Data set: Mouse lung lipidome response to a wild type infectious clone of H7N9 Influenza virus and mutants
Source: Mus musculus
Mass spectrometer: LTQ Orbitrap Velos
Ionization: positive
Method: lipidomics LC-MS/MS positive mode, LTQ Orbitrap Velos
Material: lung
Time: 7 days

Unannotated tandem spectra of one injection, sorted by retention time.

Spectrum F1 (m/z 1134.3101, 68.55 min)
- vs 60-100%: 357.067 225.043 221.084 149.045
- s 25-60%: 361.027 358.068 356.070 355.070 299.061 223.081

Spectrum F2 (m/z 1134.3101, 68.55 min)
- vs 60-100%: 1134.316 432.083 431.055 357.028
- s 25-60%: 433.078 430.067 358.039 356.017 355.021 342.972

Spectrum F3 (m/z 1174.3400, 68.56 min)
- vs 60-100%: 1174.327
- s 25-60%: 1121.934 1095.224 1050.831 686.415
- m 5-25%: 1157.258 978.177 959.926 668.835 495.402

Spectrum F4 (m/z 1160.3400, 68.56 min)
- vs 60-100%: 355.080 325.176
- s 25-60%: 1126.072 1100.005 1033.113 888.891 854.482 430.139 400.453 356.217

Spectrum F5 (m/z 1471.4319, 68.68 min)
- vs 60-100%: 1423.294
- s 25-60%: 873.616
- m 5-25%: 1424.996 599.610
- w 0-5%: 1454.300 1201.431 1164.953 1104.284 978.040 847.810

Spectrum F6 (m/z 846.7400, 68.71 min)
- vs 60-100%: 829.722
- m 5-25%: 811.792 601.561 600.571 575.552 574.549 573.532 549.550 548.541 547.492

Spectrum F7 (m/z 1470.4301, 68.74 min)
- vs 60-100%: 1421.472
- m 5-25%: 1452.031 1420.642 1399.983 1071.933 861.850
- w 0-5%: 1427.903 1236.345

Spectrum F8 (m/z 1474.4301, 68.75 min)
- vs 60-100%: 1425.547 875.657
- s 25-60%: 873.527 601.708
- m 5-25%: 1426.292 1400.157 1203.512 874.425 871.689 402.284

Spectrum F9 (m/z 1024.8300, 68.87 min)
- vs 60-100%: 1007.922
- s 25-60%: 703.658 702.741
- m 5-25%: 1007.234 701.695 679.652 678.719 677.667 676.651 675.637

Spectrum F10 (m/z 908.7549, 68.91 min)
- vs 60-100%: 891.820
- s 25-60%: 587.570 575.630
- m 5-25%: 649.592 637.641 635.590 623.585 611.582 589.614 561.566

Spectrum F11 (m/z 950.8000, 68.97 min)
- vs 60-100%: 933.853 694.544 646.606 622.555 604.606
- s 25-60%: 693.664 645.546 621.619 605.603 603.705

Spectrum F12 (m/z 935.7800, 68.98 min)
- vs 60-100%: 918.862
- s 25-60%: 602.567
- m 5-25%: 918.254 900.886 638.565 637.593 636.566 635.565 601.548 588.591

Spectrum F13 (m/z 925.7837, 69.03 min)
- vs 60-100%: 670.543 646.527 598.569
- s 25-60%: 669.544 645.551 597.536
- m 5-25%: 672.557 644.659 622.543 621.519

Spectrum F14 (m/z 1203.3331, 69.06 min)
- vs 60-100%: 359.028 355.070 299.062 281.051 225.043 221.084 149.045
- s 25-60%: 341.018 285.010 239.095

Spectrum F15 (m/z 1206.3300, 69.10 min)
- vs 60-100%: 431.068 429.148 357.135 355.021
- s 25-60%: 505.175 503.282 430.168 356.063 342.050 281.022

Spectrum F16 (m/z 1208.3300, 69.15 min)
- vs 60-100%: 432.118 431.103 357.088
- s 25-60%: 507.087 505.129 433.082 430.196 356.074 355.040 282.994

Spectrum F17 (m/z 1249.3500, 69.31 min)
- vs 60-100%: 1231.345
- s 25-60%: 1232.245 1189.812
- m 5-25%: 1219.461 1188.907 1121.166 1117.086 911.198 641.773 491.220

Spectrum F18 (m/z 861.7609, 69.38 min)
- vs 60-100%: 844.810 843.827 549.482 531.515
- s 25-60%: 605.625 587.483 567.535 313.249
- m 5-25%: 575.581 337.250

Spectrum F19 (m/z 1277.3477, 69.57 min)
- vs 60-100%: 429.048 355.041
- s 25-60%: 504.115 503.100 431.036 430.108 357.079 356.055 341.005 281.014

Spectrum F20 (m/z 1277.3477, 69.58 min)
- vs 60-100%: 429.073 355.030
- s 25-60%: 504.093 503.144 430.084 356.053 340.994 280.970
- m 5-25%: 325.004 282.009

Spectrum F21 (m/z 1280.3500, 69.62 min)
- vs 60-100%: 431.142 430.098 429.064 357.133 356.119 355.046
- s 25-60%: 504.152 503.103 341.049 281.070

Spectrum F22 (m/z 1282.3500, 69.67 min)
- vs 60-100%: 505.201 432.172 431.094 358.201 357.114 356.217 355.140
- s 25-60%: 506.196 429.149 282.041

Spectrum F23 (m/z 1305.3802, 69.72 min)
- vs 60-100%: 1288.390
- s 25-60%: 1119.841 677.680 356.261
- m 5-25%: 1078.163 935.694 675.682 559.267 341.190

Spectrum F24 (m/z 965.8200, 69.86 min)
- vs 60-100%: 948.881
- s 25-60%: 948.189 930.929 666.629 620.643 604.619
- m 5-25%: 665.724 637.681 603.700 592.604

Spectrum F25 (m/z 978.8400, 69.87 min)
- vs 60-100%: 961.927 694.586 650.671
- s 25-60%: 693.604 674.622 673.603 656.650 649.605
- m 5-25%: 961.219 655.642

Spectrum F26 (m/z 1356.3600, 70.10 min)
- vs 60-100%: 1339.543 1232.090 341.008
- s 25-60%: 1166.396 435.120 432.176 429.173 343.032 281.099
- m 5-25%: 656.066

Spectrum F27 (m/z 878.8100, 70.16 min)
- vs 60-100%: 861.830 605.589 579.531 578.508 577.527
- s 25-60%: 604.551 603.585 597.558 581.576 580.556

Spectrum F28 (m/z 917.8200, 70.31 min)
- vs 60-100%: 618.565
- s 25-60%: 900.879 882.857 620.617 617.631 602.537
- m 5-25%: 899.801 647.570 619.563 604.690

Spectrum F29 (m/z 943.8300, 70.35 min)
- vs 60-100%: 926.851 925.888
- s 25-60%: 908.992 661.646 618.601 616.541 577.760
- m 5-25%: 898.787 663.573 627.689

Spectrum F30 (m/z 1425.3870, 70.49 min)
- vs 60-100%: 429.113
- s 25-60%: 503.132 357.029 355.133 343.081 341.031
- m 5-25%: 577.114 431.219 356.004 341.977

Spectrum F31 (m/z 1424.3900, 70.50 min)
- vs 60-100%: 429.054 355.064
- s 25-60%: 503.222
- m 5-25%: 1391.658 1390.312 1364.897 1172.801 341.320 325.029
- w 0-5%: 1387.813

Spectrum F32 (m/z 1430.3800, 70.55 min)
- vs 60-100%: 1060.070 767.907 431.198 358.141
- s 25-60%: 1413.418 429.217 343.173 328.241 327.071 325.095

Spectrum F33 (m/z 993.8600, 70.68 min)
- vs 60-100%: 976.848
- s 25-60%: 975.994
- m 5-25%: 975.025 957.907 655.675 646.540 645.713 644.563 605.666 591.563

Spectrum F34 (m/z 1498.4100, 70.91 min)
- vs 60-100%: 503.221 429.101 355.134
- s 25-60%: 341.097
- m 5-25%: 725.210 519.351 429.849 401.058 327.013 324.945

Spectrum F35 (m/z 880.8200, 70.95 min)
- vs 60-100%: 581.584 580.578 579.595
- s 25-60%: 863.951 607.583 606.618 605.606 578.571
- m 5-25%: 625.617 599.590

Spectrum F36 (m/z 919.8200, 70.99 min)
- vs 60-100%: 620.579
- s 25-60%: 903.032 884.992 619.744 604.644
- m 5-25%: 652.104 617.679 603.743 591.759 578.558

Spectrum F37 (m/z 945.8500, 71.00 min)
- vs 60-100%: 928.840 928.098 689.781 604.700
- s 25-60%: 904.082 887.051 663.578 661.785 646.670 617.659

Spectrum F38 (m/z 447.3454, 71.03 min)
- vs 60-100%: 289.080 141.028
- s 25-60%: 307.162
- m 5-25%: 431.096 99.104 85.104
- w 0-5%: 148.954

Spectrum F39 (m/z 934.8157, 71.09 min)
- vs 60-100%: 917.896 652.638 619.540
- s 25-60%: 899.849 654.552 651.659 635.615 633.622 624.595
- m 5-25%: 626.688

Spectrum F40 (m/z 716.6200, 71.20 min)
- vs 60-100%: 699.666 370.353
- s 25-60%: 698.772 371.391 369.380
- m 5-25%: 697.965 656.449 653.478 575.573 503.378

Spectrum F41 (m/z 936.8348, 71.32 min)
- vs 60-100%: 919.906
- s 25-60%: 652.710
- m 5-25%: 918.971 901.943 654.660 651.678 608.687 607.712 589.652 311.223

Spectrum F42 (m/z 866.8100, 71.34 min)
- vs 60-100%: 593.629 592.638 579.607 578.628 567.609
- s 25-60%: 566.611 565.604
- m 5-25%: 849.871 591.668 577.617

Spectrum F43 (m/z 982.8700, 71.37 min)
- vs 60-100%: 965.918
- m 5-25%: 683.668 682.668 681.655 633.637 632.699 604.615
- w 0-5%: 947.933 655.599 654.619

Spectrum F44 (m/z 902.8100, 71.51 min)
- vs 60-100%: 603.588
- s 25-60%: 885.827 601.579 579.586
- m 5-25%: 867.843 629.562 605.563
- w 0-5%: 607.567 577.605 575.568

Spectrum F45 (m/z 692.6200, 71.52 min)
- vs 60-100%: 371.388 370.363
- s 25-60%: 675.674 369.331
- m 5-25%: 674.721 657.720
- w 0-5%: 647.675 634.582 551.483 372.279

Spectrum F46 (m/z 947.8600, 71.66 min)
- vs 60-100%: 930.924 648.640 620.581 619.664
- s 25-60%: 929.912 912.893 647.609 632.625 604.671 603.584

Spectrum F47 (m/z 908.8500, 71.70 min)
- vs 60-100%: 608.576 607.590 606.594
- s 25-60%: 891.858 609.583 605.582
- m 5-25%: 627.544 625.547 610.559 604.589

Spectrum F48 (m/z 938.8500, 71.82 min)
- vs 60-100%: 921.943 920.998
- s 25-60%: 654.667 653.549
- m 5-25%: 656.636 655.584 637.671 627.495 623.529 589.654

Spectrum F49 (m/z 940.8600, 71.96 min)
- vs 60-100%: 922.915 656.560
- s 25-60%: 923.914 684.628 658.642 655.579
- m 5-25%: 628.558 602.560 601.530 600.506

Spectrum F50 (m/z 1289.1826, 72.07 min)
- vs 60-100%: 1271.574 1270.831 1246.512
- s 25-60%: 1272.257 1226.212 1159.062 1120.398 1102.813 1035.506 976.459

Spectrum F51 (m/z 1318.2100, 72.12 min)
- vs 60-100%: 1300.247
- s 25-60%: 1258.400
- m 5-25%: 1301.111 1282.361 1274.526 1260.259 1248.387 1130.896 941.779 527.483

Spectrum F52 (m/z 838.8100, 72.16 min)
- vs 60-100%: 821.976 565.657 564.641
- s 25-60%: 820.934 653.586 551.646 537.608
- m 5-25%: 779.745 539.661 538.572

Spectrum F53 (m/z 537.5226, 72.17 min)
- vs 60-100%: 520.176 281.167
- s 25-60%: 519.485 504.135
- m 5-25%: 297.305 282.111 263.257 225.177 155.161 141.141

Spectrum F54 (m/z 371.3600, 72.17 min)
- vs 60-100%: 371.358
- s 25-60%: 195.036
- m 5-25%: 116.968
- w 0-5%: 329.007 310.996 268.950 162.136 148.120 147.117 136.120

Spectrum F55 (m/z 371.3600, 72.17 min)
- vs 60-100%: 329.035 244.207
- s 25-60%: 289.294 261.226 260.214 259.212 258.265 245.234 234.234 162.073

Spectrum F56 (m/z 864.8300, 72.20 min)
- vs 60-100%: 847.842 565.675 563.589
- s 25-60%: 591.719 590.735 577.630 564.604
- m 5-25%: 846.610 579.576 537.566

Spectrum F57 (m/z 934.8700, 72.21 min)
- vs 60-100%: 635.658 634.641 633.650 607.643 606.656
- s 25-60%: 917.948 632.658 605.651
- m 5-25%: 661.654 660.681

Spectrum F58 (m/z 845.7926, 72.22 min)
- vs 60-100%: 589.570 563.592
- m 5-25%: 827.810 590.176 577.553 321.274
- w 0-5%: 603.653 571.596 183.971

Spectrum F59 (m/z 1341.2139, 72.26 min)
- vs 60-100%: 1324.488 1282.350
- s 25-60%: 1325.447 1283.236 1279.286 1219.478 1201.308 1175.372 1065.121
- m 5-25%: 691.453

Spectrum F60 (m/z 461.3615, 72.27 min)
- vs 60-100%: 303.159 289.100 141.100
- s 25-60%: 321.238 307.163 155.099 99.101
- m 5-25%: 444.381 443.359 148.983

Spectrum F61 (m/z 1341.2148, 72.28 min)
- vs 60-100%: 1323.307 1281.403
- s 25-60%: 1305.409 1299.402 1260.521 1211.902 1207.613 944.111 843.043 687.616

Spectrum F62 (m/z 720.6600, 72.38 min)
- vs 60-100%: 703.803 702.647 370.412 184.066
- s 25-60%: 371.373 369.385
- m 5-25%: 685.807 684.453 660.635 646.848

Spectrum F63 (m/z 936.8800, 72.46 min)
- vs 60-100%: 636.650 635.617 634.680
- s 25-60%: 919.970 637.656 633.612 608.611 607.659 606.608
- m 5-25%: 609.597

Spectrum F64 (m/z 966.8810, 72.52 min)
- vs 60-100%: 949.879 948.859
- m 5-25%: 685.722 684.562 683.711 682.718 681.737 645.665 600.669 593.495

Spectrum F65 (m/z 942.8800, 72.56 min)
- vs 60-100%: 924.895 686.630
- s 25-60%: 925.844 660.690 658.664 643.584 603.612 602.581 601.552
- m 5-25%: 657.668

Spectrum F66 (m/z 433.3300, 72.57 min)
- vs 60-100%: 289.096 275.105 141.047
- s 25-60%: 320.925 293.133 127.054 85.108
- m 5-25%: 322.913 307.173 148.983

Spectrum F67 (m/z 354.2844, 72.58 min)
- vs 60-100%: 175.069 103.046
- s 25-60%: 337.233
- m 5-25%: 336.397

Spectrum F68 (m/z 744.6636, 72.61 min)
- vs 60-100%: 369.306
- s 25-60%: 727.694 726.690
- m 5-25%: 603.497
- w 0-5%: 708.609 684.724 681.591 656.653 367.418 184.021

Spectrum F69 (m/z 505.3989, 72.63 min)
- vs 60-100%: 487.475
- s 25-60%: 488.481
- m 5-25%: 496.909 469.409 459.715 447.413 445.389 429.431 283.047 281.047

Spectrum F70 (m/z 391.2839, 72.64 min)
- vs 60-100%: 279.113 148.982
- s 25-60%: 113.096
- m 5-25%: 373.398 261.072 167.008

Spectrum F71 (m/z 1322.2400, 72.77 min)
- vs 60-100%: 1304.345
- s 25-60%: 1314.408 1261.847 1227.208 1144.149 787.652
- m 5-25%: 1110.350 1068.808 953.706 759.945

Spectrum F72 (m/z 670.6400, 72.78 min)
- vs 60-100%: 652.687 371.418
- s 25-60%: 653.698
- m 5-25%: 635.488 593.705 573.692 553.536 551.592 489.511 303.251

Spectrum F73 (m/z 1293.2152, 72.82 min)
- vs 60-100%: 1275.418 1233.499 1041.894
- s 25-60%: 1277.982 1276.252 1271.007 1263.915 1223.975 1121.078 1011.966

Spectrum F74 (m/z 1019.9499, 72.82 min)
- vs 60-100%: 369.296
- s 25-60%: 737.715 689.756 651.675
- m 5-25%: 1002.087 757.815 731.770 703.668 697.709 649.680

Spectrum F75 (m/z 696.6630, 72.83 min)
- vs 60-100%: 678.637
- s 25-60%: 679.537
- m 5-25%: 651.481 640.512 638.723 636.466 633.626 608.303 543.566 311.310

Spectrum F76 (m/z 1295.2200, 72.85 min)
- vs 60-100%: 1277.527 1042.907 1041.781
- s 25-60%: 1253.609 1044.034 1023.295 790.646
- m 5-25%: 1266.914 1249.502 633.526

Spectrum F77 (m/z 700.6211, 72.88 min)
- vs 60-100%: 682.666 385.360 367.328
- s 25-60%: 683.623
- m 5-25%: 665.605 537.526 332.299 331.301 299.257 281.273

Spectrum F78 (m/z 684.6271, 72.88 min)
- vs 60-100%: 429.078 385.350
- s 25-60%: 430.087 367.316
- m 5-25%: 667.580 666.609 649.776 356.193 355.111 340.992

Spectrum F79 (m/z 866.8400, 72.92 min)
- vs 60-100%: 848.758 610.616 565.664
- s 25-60%: 849.727 612.603 593.638 584.633 579.647 537.547 262.255

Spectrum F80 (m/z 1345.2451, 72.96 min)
- vs 60-100%: 1328.427
- m 5-25%: 1341.744 1327.789 1301.333 1285.458 1158.469 1149.122 1030.147 965.981 925.154

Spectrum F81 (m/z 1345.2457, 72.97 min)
- vs 60-100%: 1327.481
- s 25-60%: 1326.778 1308.738 1302.802 1245.367 1228.457 922.955 870.973 840.627 582.948

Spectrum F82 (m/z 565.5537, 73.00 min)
- vs 60-100%: 547.486
- s 25-60%: 548.436 309.227
- m 5-25%: 529.598 507.269 505.527 371.041 297.289 253.292 155.128

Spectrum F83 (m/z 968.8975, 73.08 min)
- vs 60-100%: 951.933 950.873
- s 25-60%: 623.631
- m 5-25%: 933.229 712.749 686.656 685.746 684.795 669.710 600.703

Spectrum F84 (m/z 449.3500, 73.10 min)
- vs 60-100%: 431.382 291.113 290.137 141.092
- s 25-60%: 309.162 289.149 142.077
- m 5-25%: 308.184 99.032 85.113

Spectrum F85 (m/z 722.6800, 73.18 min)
- vs 60-100%: 705.548
- s 25-60%: 704.624
- m 5-25%: 687.807 686.708 677.500 663.611 662.574 659.700 362.370 183.979

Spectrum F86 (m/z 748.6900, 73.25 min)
- vs 60-100%: 731.761 730.658 370.366 364.255
- s 25-60%: 371.376 369.369 184.005
- m 5-25%: 713.694 607.763 385.323

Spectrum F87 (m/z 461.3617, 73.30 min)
- vs 60-100%: 303.087 289.049 141.016
- s 25-60%: 321.129 307.116 155.050 99.065 85.085
- m 5-25%: 443.331 148.943

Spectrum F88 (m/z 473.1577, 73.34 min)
- vs 60-100%: 195.036
- s 25-60%: 116.968
- m 5-25%: 361.158 237.083 103.075
- w 0-5%: 417.217 305.093 134.978 100.112

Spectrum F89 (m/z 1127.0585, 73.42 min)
- vs 60-100%: 1110.087
- s 25-60%: 1109.141
- m 5-25%: 1110.864 1108.288 1082.227 1068.967 1067.135 1028.090 953.812 665.593

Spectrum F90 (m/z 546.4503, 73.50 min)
- vs 60-100%: 447.300
- m 5-25%: 529.435 528.397
- w 0-5%: 511.436 501.402 488.355 486.381 483.255 416.244

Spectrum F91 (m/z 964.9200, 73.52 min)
- vs 60-100%: 691.736 665.742 664.713 579.578 578.587
- s 25-60%: 947.948 690.724 663.721 662.690 577.604

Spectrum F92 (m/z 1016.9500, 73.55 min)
- vs 60-100%: 999.973 717.711 716.711
- s 25-60%: 715.717 689.676 605.585 604.564
- m 5-25%: 719.732 633.614 603.563

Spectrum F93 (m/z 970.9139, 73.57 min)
- vs 60-100%: 953.020
- s 25-60%: 954.037 625.637
- m 5-25%: 936.219 935.064 910.953 896.995 686.561 649.675 623.587

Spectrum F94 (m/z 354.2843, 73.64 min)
- vs 60-100%: 175.023 103.059
- s 25-60%: 337.229
- m 5-25%: 336.394

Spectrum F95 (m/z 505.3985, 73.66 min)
- vs 60-100%: 487.375
- m 5-25%: 496.928 488.447 469.523 460.382 459.400 447.399 445.436 375.349 282.984

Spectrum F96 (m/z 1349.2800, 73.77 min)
- vs 60-100%: 1331.515
- s 25-60%: 1332.446 1330.751 1287.390
- m 5-25%: 1314.215 1304.507 1303.452 1291.468 1289.607 1075.833

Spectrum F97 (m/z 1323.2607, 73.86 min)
- vs 60-100%: 1305.528
- s 25-60%: 1292.939
- m 5-25%: 1306.321 1288.664 1286.593 1270.508 1263.326 1260.502 1206.532 1111.793

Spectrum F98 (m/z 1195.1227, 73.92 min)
- vs 60-100%: 1178.197
- m 5-25%: 1177.479 1096.209 749.760 381.407
- w 0-5%: 885.932 831.931 713.746 681.738 435.418

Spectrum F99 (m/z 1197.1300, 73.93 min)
- vs 60-100%: 1180.302
- s 25-60%: 1179.359
- m 5-25%: 1178.688 688.857
- w 0-5%: 1030.259 970.147 756.840 646.773 396.425 393.464

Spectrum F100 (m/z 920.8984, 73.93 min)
- vs 60-100%: 184.073
- m 5-25%: 713.153 601.334 567.070 325.753 217.239 183.004 159.154 155.073 96.091

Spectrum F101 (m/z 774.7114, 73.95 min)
- vs 60-100%: 184.073
- m 5-25%: 100.112
- w 0-5%: 185.076 109.101 101.059

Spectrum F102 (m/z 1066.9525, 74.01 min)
- vs 60-100%: 1050.039 1049.124
- m 5-25%: 1048.198 1009.183 1006.945 765.737 745.798 719.963 717.720 653.499

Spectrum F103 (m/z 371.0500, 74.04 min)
- vs 60-100%: 195.036
- m 5-25%: 329.007 310.997 268.950 116.968
- w 0-5%: 353.044 162.136 161.132 147.117 135.117

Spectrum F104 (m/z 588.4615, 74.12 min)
- vs 60-100%: 570.502
- s 25-60%: 571.542 142.095
- m 5-25%: 553.470 552.474 530.536 528.473 525.481 514.326 458.427

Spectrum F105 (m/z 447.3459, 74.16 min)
- vs 60-100%: 289.056
- s 25-60%: 307.158 141.053
- m 5-25%: 148.945 99.111

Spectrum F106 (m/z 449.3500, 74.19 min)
- vs 60-100%: 431.369 291.148 290.159 142.085 141.093
- s 25-60%: 309.165 289.133
- m 5-25%: 308.248 99.088 85.122

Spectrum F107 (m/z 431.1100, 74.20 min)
- vs 60-100%: 98.984
- s 25-60%: 208.953
- m 5-25%: 361.026 343.015 320.919 210.950
- w 0-5%: 318.923 100.112

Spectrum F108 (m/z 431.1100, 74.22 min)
- vs 60-100%: 320.956 237.081
- s 25-60%: 413.321 343.065 318.947
- m 5-25%: 414.317 412.367 371.164 210.968 208.926

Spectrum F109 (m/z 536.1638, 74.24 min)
- vs 60-100%: 299.062 281.051
- s 25-60%: 415.037 149.045
- m 5-25%: 359.029 344.976 341.018 223.063 221.084 100.112

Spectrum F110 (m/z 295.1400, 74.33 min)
- vs 60-100%: 277.133
- s 25-60%: 237.015 206.980
- m 5-25%: 278.085 259.183 253.108 249.237 235.045 149.057 123.121

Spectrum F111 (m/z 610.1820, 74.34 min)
- vs 60-100%: 355.070
- s 25-60%: 285.010 221.084
- m 5-25%: 415.037 400.985 299.062 281.051 239.095 149.045 100.112

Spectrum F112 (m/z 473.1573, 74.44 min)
- vs 60-100%: 195.036
- s 25-60%: 237.083
- m 5-25%: 417.219 116.968
- w 0-5%: 361.157 134.979 103.075 100.112

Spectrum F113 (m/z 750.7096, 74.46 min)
- vs 60-100%: 733.700 732.726 369.294
- m 5-25%: 705.726 690.539 669.551 607.618 390.359 387.323 364.191

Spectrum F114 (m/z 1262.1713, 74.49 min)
- vs 60-100%: 1246.274
- m 5-25%: 1245.616 1244.530 1164.275 1090.093 749.770 341.395
- w 0-5%: 1022.101 755.850 395.318

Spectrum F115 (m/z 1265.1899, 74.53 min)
- vs 60-100%: 1248.277
- m 5-25%: 1246.794 1092.118
- w 0-5%: 1207.372 1166.261 825.272 613.670 508.597 476.563 465.488

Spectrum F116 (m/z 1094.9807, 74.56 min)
- vs 60-100%: 1077.252 1076.310
- s 25-60%: 1078.223 1035.047 773.868
- m 5-25%: 1060.156 1059.306 1051.229 1021.072 881.588

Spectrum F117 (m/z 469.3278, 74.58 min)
- vs 60-100%: 451.341
- s 25-60%: 452.396 329.159
- m 5-25%: 450.397 424.451 411.385 409.310 395.329 330.211 193.119

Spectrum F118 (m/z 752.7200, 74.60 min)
- vs 60-100%: 735.598 734.666 392.282
- s 25-60%: 389.256 364.249
- m 5-25%: 694.472 692.631 671.438 370.387 361.327
